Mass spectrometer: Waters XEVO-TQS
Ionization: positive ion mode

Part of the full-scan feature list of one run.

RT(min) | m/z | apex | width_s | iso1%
1.30 | 161.433 | 6.4e6 | 14 | -
1.30 | 122.326 | 6.4e6 | 46 | -
1.30 | 161.497 | 6.3e6 | 22 | -
1.30 | 192.539 | 6.0e6 | 84 | -
1.30 | 96.532 | 5.8e6 | 36 | -
1.30 | 147.672 | 5.6e6 | 7 | -
1.30 | 147.608 | 5.6e6 | 13 | -
1.30 | 142.679 | 4.9e6 | 81 | -
1.30 | 133.719 | 4.8e6 | 30 | -
1.30 | 227.038 | 4.8e6 | 57 | -
1.30 | 101.780 | 4.6e6 | 16 | -
1.30 | 148.120 | 4.5e6 | 6 | -
1.30 | 147.736 | 4.5e6 | 8 | -
1.30 | 226.910 | 4.4e6 | 63 | -
1.30 | 143.063 | 4.3e6 | 29 | -
1.30 | 282.723 | 4.3e6 | 34 | -
1.30 | 191.067 | 4.3e6 | 7 | -
1.32 | 121.814 | 1.8e7 | 6 | -
1.32 | 130.774 | 1.1e7 | 5 | -
1.32 | 130.838 | 1.1e7 | 5 | -
1.32 | 131.094 | 1.1e7 | 5 | -
1.32 | 121.494 | 9.6e6 | 11 | -
1.32 | 282.979 | 8.0e6 | 12 | -
1.32 | 127.894 | 7.5e6 | 19 | -
1.32 | 282.851 | 6.7e6 | 13 | -
1.32 | 127.830 | 6.4e6 | 76 | -
1.32 | 128.214 | 5.8e6 | 15 | -
1.32 | 282.659 | 5.7e6 | 18 | -
1.32 | 127.766 | 5.6e6 | 63 | -
1.32 | 191.323 | 5.6e6 | 6 | -
1.32 | 96.468 | 5.5e6 | 24 | -
1.32 | 300.964 | 5.5e6 | 23 | -
1.32 | 226.846 | 5.3e6 | 46 | -
1.32 | 131.351 | 4.9e6 | 4 | -
1.32 | 282.595 | 4.8e6 | 15 | -
1.32 | 283.235 | 4.5e6 | 11 | -
1.32 | 149.912 | 4.2e6 | 18 | -
1.32 | 147.544 | 4.1e6 | 6 | -
1.34 | 130.710 | 1.5e7 | 5 | -
1.34 | 131.030 | 1.3e7 | 5 | -
1.34 | 130.966 | 1.2e7 | 5 | -
1.34 | 130.518 | 1.1e7 | 5 | -
1.34 | 130.646 | 1.1e7 | 5 | -
1.34 | 130.582 | 1.1e7 | 4 | -
1.34 | 131.159 | 1.1e7 | 5 | -
1.34 | 130.902 | 1.1e7 | 8 | -
1.34 | 131.223 | 9.9e6 | 5 | -
1.34 | 130.454 | 9.8e6 | 5 | -
1.34 | 131.286 | 8.9e6 | 5 | -
1.34 | 58.513 | 7.5e6 | 17 | -
1.34 | 130.070 | 5.9e6 | 8 | -
1.34 | 128.022 | 5.8e6 | 73 | -
1.34 | 128.150 | 5.6e6 | 114 | -
1.34 | 119.318 | 5.3e6 | 39 | -
1.34 | 129.750 | 5.2e6 | 18 | -
1.34 | 112.789 | 4.9e6 | 6 | -
1.34 | 127.638 | 4.7e6 | 76 | -
1.34 | 227.230 | 4.7e6 | 51 | -
1.34 | 112.853 | 4.1e6 | 8 | -
1.34 | 147.864 | 4.0e6 | 8 | -
1.35 | 129.814 | 6.1e6 | 10 | -
1.35 | 283.171 | 5.9e6 | 10 | -
1.35 | 129.686 | 5.0e6 | 9 | -
1.35 | 130.134 | 4.9e6 | 12 | -
1.35 | 129.942 | 4.5e6 | 18 | -
1.35 | 129.622 | 4.1e6 | 7 | -
1.35 | 283.299 | 4.1e6 | 6 | -
1.37 | 283.107 | 6.9e6 | 14 | -
1.37 | 130.006 | 5.9e6 | 41 | -
1.37 | 300.900 | 5.2e6 | 45 | -
1.37 | 129.878 | 5.2e6 | 12 | -
1.37 | 130.262 | 5.0e6 | 5 | -
1.37 | 300.580 | 4.7e6 | 55 | -
1.37 | 130.198 | 4.6e6 | 10 | -
1.37 | 300.516 | 4.2e6 | 20 | -
1.37 | 143.191 | 4.2e6 | 37 | -
1.39 | 149.016 | 9.3e6 | 14 | -
1.39 | 148.696 | 8.2e6 | 13 | -
1.39 | 148.440 | 6.2e6 | 15 | -
1.39 | 148.376 | 6.0e6 | 11 | -
1.39 | 300.644 | 5.3e6 | 28 | -
1.39 | 144.600 | 4.0e6 | 9 | -
1.40 | 61.137 | 5.0e6 | 12 | -
1.40 | 226.654 | 4.6e6 | 16 | -
1.42 | 61.073 | 4.3e6 | 11 | -
1.45 | 118.165 | 5.2e6 | 54 | -
1.45 | 97.876 | 4.8e6 | 61 | -
1.45 | 142.871 | 4.8e6 | 47 | -
1.47 | 173.018 | 4.2e6 | 17 | -
1.49 | 164.057 | 2.3e7 | 7 | -
1.49 | 163.801 | 2.1e7 | 9 | -
1.49 | 163.993 | 2.1e7 | 8 | -
1.49 | 163.673 | 1.9e7 | 9 | -
1.49 | 163.545 | 1.8e7 | 9 | -
1.49 | 164.249 | 1.8e7 | 8 | -
1.49 | 163.481 | 1.5e7 | 7 | -
1.49 | 164.313 | 1.4e7 | 7 | -
1.49 | 164.377 | 1.1e7 | 7 | -
1.49 | 117.909 | 6.2e6 | 26 | -
1.49 | 144.792 | 4.3e6 | 24 | -
1.50 | 163.865 | 2.3e7 | 7 | -
1.50 | 163.929 | 2.2e7 | 9 | -
1.50 | 163.737 | 2.1e7 | 9 | -
1.50 | 164.185 | 2.0e7 | 7 | -
1.50 | 163.609 | 1.9e7 | 8 | -
1.50 | 164.121 | 1.9e7 | 9 | -
1.50 | 163.417 | 8.1e6 | 17 | -
1.50 | 117.717 | 5.8e6 | 41 | -
1.50 | 117.845 | 5.8e6 | 45 | -
1.50 | 117.973 | 5.5e6 | 61 | -
1.50 | 117.589 | 4.9e6 | 14 | -
1.50 | 117.781 | 4.7e6 | 55 | -
1.50 | 314.085 | 4.5e6 | 6 | -
1.50 | 117.525 | 4.5e6 | 16 | -
1.50 | 117.461 | 4.3e6 | 40 | -
1.55 | 347.880 | 7.4e6 | 4 | -
1.55 | 347.816 | 6.9e6 | 5 | -
1.55 | 347.752 | 6.2e6 | 5 | -
1.55 | 348.072 | 5.9e6 | 4 | -
1.55 | 348.136 | 4.1e6 | 6 | -
1.55 | 115.925 | 4.0e6 | 6 | -
1.57 | 347.944 | 5.6e6 | 5 | -
1.57 | 163.353 | 5.4e6 | 37 | -
1.57 | 117.653 | 5.2e6 | 27 | -
1.57 | 162.201 | 5.2e6 | 9 | -
1.57 | 127.766 | 4.6e6 | 19 | -
1.57 | 95.380 | 4.0e6 | 6 | -
1.59 | 118.037 | 5.0e6 | 123 | -
1.59 | 128.278 | 4.9e6 | 10 | -
1.64 | 140.695 | 5.4e6 | 7 | -
1.64 | 300.644 | 4.1e6 | 8 | -
1.65 | 149.592 | 1.3e7 | 4 | -
1.65 | 150.040 | 1.1e7 | 5 | -
1.65 | 149.720 | 9.9e6 | 6 | -
1.65 | 149.912 | 9.9e6 | 5 | -
1.65 | 149.656 | 9.7e6 | 4 | -
1.65 | 149.528 | 9.6e6 | 5 | -
1.65 | 149.976 | 9.4e6 | 5 | -
1.65 | 149.784 | 8.7e6 | 4 | -
1.65 | 150.232 | 8.4e6 | 4 | -
1.65 | 142.999 | 4.9e6 | 22 | -
1.67 | 150.168 | 1.2e7 | 7 | -
1.67 | 149.848 | 1.1e7 | 5 | -
1.67 | 141.655 | 8.1e6 | 18 | -
1.67 | 150.104 | 7.4e6 | 6 | -
1.67 | 165.273 | 6.9e6 | 9 | -
1.67 | 183.451 | 5.8e6 | 22 | -
1.69 | 165.017 | 1.3e7 | 7 | -
1.69 | 165.145 | 9.8e6 | 11 | -
1.69 | 165.081 | 9.6e6 | 22 | -
1.69 | 165.209 | 9.4e6 | 10 | -
1.69 | 141.847 | 9.1e6 | 14 | -
1.69 | 141.527 | 6.5e6 | 8 | -
1.69 | 123.670 | 6.1e6 | 10 | -
1.69 | 124.118 | 6.1e6 | 9 | -
1.69 | 123.798 | 6.0e6 | 7 | -
1.69 | 123.926 | 5.7e6 | 12 | -
1.69 | 184.283 | 5.2e6 | 12 | -
1.69 | 123.734 | 5.1e6 | 16 | -
1.69 | 123.542 | 5.1e6 | 14 | -
1.69 | 123.862 | 5.0e6 | 24 | -
1.69 | 124.054 | 4.6e6 | 7 | -
1.69 | 183.387 | 4.3e6 | 9 | -
1.69 | 143.768 | 4.1e6 | 10 | -
1.70 | 164.697 | 1.3e7 | 14 | -
1.70 | 183.579 | 9.9e6 | 9 | -
1.70 | 183.835 | 9.9e6 | 9 | -
1.70 | 164.441 | 9.9e6 | 20 | -
1.70 | 183.515 | 9.1e6 | 5 | -
1.70 | 141.463 | 6.9e6 | 15 | -
1.70 | 123.990 | 5.7e6 | 18 | -
1.70 | 142.679 | 5.1e6 | 5 | -
1.70 | 142.743 | 5.0e6 | 82 | -
1.70 | 124.182 | 4.9e6 | 19 | -
1.70 | 300.708 | 4.8e6 | 17 | -
1.70 | 142.231 | 4.7e6 | 18 | -
1.70 | 165.337 | 4.5e6 | 8 | -
1.70 | 143.127 | 4.2e6 | 9 | -
1.70 | 143.191 | 4.2e6 | 10 | -
1.70 | 140.503 | 4.1e6 | 14 | -
1.72 | 141.399 | 5.5e6 | 38 | -
1.72 | 300.836 | 5.4e6 | 31 | -
1.72 | 160.409 | 4.7e6 | 8 | -
1.72 | 123.606 | 4.7e6 | 8 | -
1.74 | 144.920 | 4.0e6 | 6 | -
1.77 | 158.489 | 8.2e6 | 32 | -
1.77 | 218.782 | 4.9e6 | 8 | -
1.77 | 133.719 | 4.8e6 | 10 | -
1.77 | 96.468 | 4.7e6 | 35 | -
1.77 | 140.375 | 4.7e6 | 23 | -
1.77 | 256.737 | 4.4e6 | 13 | -
1.79 | 140.183 | 2.8e7 | 27 | -
1.79 | 98.964 | 1.3e7 | 16 | -
1.79 | 180.698 | 1.2e7 | 12 | -
1.79 | 99.156 | 1.1e7 | 13 | -
1.79 | 180.570 | 1.0e7 | 12 | -
1.79 | 158.809 | 1.0e7 | 19 | -
1.79 | 200.092 | 9.9e6 | 11 | -
1.79 | 180.954 | 9.8e6 | 33 | -
1.79 | 181.082 | 9.5e6 | 16 | -
